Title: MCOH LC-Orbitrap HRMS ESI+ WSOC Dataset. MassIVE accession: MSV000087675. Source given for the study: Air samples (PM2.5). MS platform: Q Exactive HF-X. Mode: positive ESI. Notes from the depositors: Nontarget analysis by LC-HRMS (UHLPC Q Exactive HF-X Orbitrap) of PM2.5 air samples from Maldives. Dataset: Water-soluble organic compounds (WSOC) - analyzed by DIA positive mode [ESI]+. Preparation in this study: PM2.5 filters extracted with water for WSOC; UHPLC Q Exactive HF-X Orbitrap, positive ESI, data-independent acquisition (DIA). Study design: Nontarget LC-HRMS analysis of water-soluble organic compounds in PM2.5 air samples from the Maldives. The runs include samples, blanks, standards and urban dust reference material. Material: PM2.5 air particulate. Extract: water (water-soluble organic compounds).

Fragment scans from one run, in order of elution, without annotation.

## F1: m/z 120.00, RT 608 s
Peak mass rel_int
1 55.0545 524
2 58.0654 697
3 59.0732 513
4 60.0446 1000
5 67.0543 384
6 73.0648 618
7 79.0590 478
8 81.0772 417
9 91.0594 672
10 118.0862 420

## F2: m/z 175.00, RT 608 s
Peak mass rel_int
1 59.0494 1000
2 79.0590 432
3 81.0772 512
4 91.0594 578
5 93.0741 418
6 95.0534 409
7 107.0868 489
8 109.0648 426
9 138.9928 449
10 153.1386 592

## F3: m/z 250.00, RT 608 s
Peak mass rel_int
1 59.0494 267
2 59.0606 1000
3 65.0387 142
4 79.0590 143
5 81.0773 111
6 91.0594 245
7 93.0742 125
8 95.0535 171
9 109.0648 117
10 115.0543 120

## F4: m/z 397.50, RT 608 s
Peak mass rel_int
1 59.0606 1000
2 89.0658 287
3 133.0859 355
4 177.1122 150

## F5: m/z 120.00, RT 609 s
Peak mass rel_int
1 55.0545 532
2 58.0654 672
3 59.0732 543
4 60.0446 1000
5 67.0543 440
6 73.0648 721
7 79.0590 490
8 81.0772 465
9 91.0594 733
10 118.0862 405

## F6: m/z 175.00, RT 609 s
Peak mass rel_int
1 59.0494 1000
2 79.0590 361
3 81.0772 463
4 91.0594 555
5 95.0535 349
6 105.0711 353
7 107.0868 377
8 109.0648 380
9 110.0839 355
10 153.1386 482

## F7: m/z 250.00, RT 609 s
Peak mass rel_int
1 59.0494 294
2 59.0606 1000
3 65.0387 143
4 79.0590 136
5 91.0594 240
6 93.0741 133
7 95.0534 173
8 99.0474 123
9 109.0648 115
10 115.0543 125

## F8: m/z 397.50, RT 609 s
Peak mass rel_int
1 59.0606 1000
2 89.0658 184
3 133.0859 219
4 177.1122 90

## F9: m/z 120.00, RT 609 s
Peak mass rel_int
1 55.0546 517
2 58.0654 637
3 59.0732 494
4 60.0446 1000
5 67.0544 434
6 73.0648 761
7 79.0590 501
8 81.0772 442
9 91.0594 668
10 118.0863 427

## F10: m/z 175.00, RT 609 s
Peak mass rel_int
1 59.0494 1000
2 65.0387 316
3 81.0773 402
4 91.0594 469
5 93.0741 300
6 95.0535 299
7 107.0868 319
8 109.0649 302
9 153.1387 410
10 169.1700 376

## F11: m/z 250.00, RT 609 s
Peak mass rel_int
1 53.0389 110
2 59.0494 337
3 59.0606 1000
4 65.0387 138
5 79.0590 124
6 91.0594 225
7 93.0741 111
8 95.0535 151
9 99.0475 124
10 109.0648 108

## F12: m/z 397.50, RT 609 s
Peak mass rel_int
1 59.0606 1000
2 89.0658 166
3 133.0860 192
4 177.1122 80

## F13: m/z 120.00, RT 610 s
Peak mass rel_int
1 55.0545 568
2 58.0654 614
3 59.0732 472
4 60.0446 1000
5 67.0543 440
6 73.0648 749
7 79.0590 497
8 81.0772 410
9 91.0594 628
10 94.0694 387

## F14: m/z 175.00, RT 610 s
Peak mass rel_int
1 59.0494 1000
2 79.0590 262
3 81.0772 343
4 91.0594 366
5 93.0741 257
6 105.0711 256
7 107.0867 272
8 110.0838 267
9 153.1386 351
10 169.1699 434

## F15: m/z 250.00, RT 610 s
Peak mass rel_int
1 53.0389 96
2 59.0494 396
3 59.0606 1000
4 65.0387 137
5 79.0590 120
6 91.0594 211
7 93.0741 112
8 95.0534 147
9 99.0474 115
10 115.0542 108

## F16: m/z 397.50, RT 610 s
Peak mass rel_int
1 59.0606 1000
2 89.0658 119
3 133.0860 130
4 177.1122 53

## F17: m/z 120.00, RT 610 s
Peak mass rel_int
1 55.0545 605
2 58.0654 665
3 59.0732 529
4 60.0446 1000
5 67.0543 467
6 73.0648 774
7 79.0590 515
8 81.0772 445
9 91.0594 631
10 118.0862 395

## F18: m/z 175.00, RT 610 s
Peak mass rel_int
1 59.0494 1000
2 79.0590 284
3 81.0772 365
4 91.0594 388
5 93.0741 284
6 105.0711 272
7 107.0867 279
8 110.0838 292
9 153.1386 378
10 169.1699 571

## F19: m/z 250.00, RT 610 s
Peak mass rel_int
1 53.0389 93
2 59.0494 360
3 59.0606 1000
4 65.0387 112
5 79.0590 118
6 91.0594 202
7 93.0741 109
8 95.0534 135
9 99.0474 104
10 115.0542 107

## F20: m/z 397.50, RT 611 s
Peak mass rel_int
1 59.0606 1000
2 89.0658 101
3 133.0859 104
4 177.1122 41

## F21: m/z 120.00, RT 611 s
Peak mass rel_int
1 55.0545 595
2 58.0654 653
3 59.0732 472
4 60.0446 1000
5 67.0543 481
6 73.0648 757
7 79.0590 507
8 81.0772 457
9 91.0594 646
10 94.0694 459

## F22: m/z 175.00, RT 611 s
Peak mass rel_int
1 55.0546 291
2 59.0494 1000
3 79.0590 313
4 81.0773 424
5 91.0594 389
6 93.0742 294
7 98.0998 369
8 107.0868 330
9 153.1386 314
10 169.1700 471

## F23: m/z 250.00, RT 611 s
Peak mass rel_int
1 53.0389 95
2 59.0494 339
3 59.0606 1000
4 65.0387 119
5 79.0590 112
6 91.0594 215
7 93.0741 104
8 95.0535 144
9 99.0474 104
10 115.0543 107

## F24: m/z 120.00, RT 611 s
Peak mass rel_int
1 55.0545 579
2 58.0654 669
3 59.0732 534
4 60.0446 1000
5 67.0543 511
6 73.0648 725
7 79.0590 562
8 81.0772 505
9 91.0594 694
10 118.0863 448

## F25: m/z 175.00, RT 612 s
Peak mass rel_int
1 55.0545 447
2 59.0494 920
3 79.0590 382
4 81.0772 562
5 83.0930 417
6 91.0594 437
7 98.0998 1000
8 107.0867 392
9 153.1386 339
10 169.1699 603

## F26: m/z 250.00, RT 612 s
Peak mass rel_int
1 59.0494 307
2 59.0606 1000
3 65.0387 156
4 79.0590 143
5 81.0772 119
6 91.0594 247
7 93.0741 117
8 95.0534 165
9 99.0474 120
10 115.0542 120

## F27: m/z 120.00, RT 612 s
Peak mass rel_int
1 55.0545 585
2 58.0654 641
3 59.0732 493
4 60.0446 1000
5 67.0543 490
6 73.0648 615
7 79.0590 519
8 81.0772 450
9 91.0594 649
10 94.0694 400

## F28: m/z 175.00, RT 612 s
Peak mass rel_int
1 55.0545 344
2 59.0494 469
3 81.0772 408
4 83.0930 370
5 91.0594 272
6 93.0741 241
7 98.0998 1000
8 107.0867 268
9 116.1070 336
10 169.1699 359

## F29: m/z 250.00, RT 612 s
Peak mass rel_int
1 55.0545 118
2 59.0494 258
3 59.0606 1000
4 65.0387 154
5 79.0590 146
6 81.0772 121
7 91.0594 247
8 93.0741 114
9 95.0534 156
10 115.0542 126

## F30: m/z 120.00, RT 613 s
Peak mass rel_int
1 55.0545 550
2 58.0654 572
3 59.0732 408
4 60.0446 1000
5 67.0544 452
6 73.0648 595
7 79.0590 459
8 81.0772 436
9 91.0594 634
10 94.0694 436
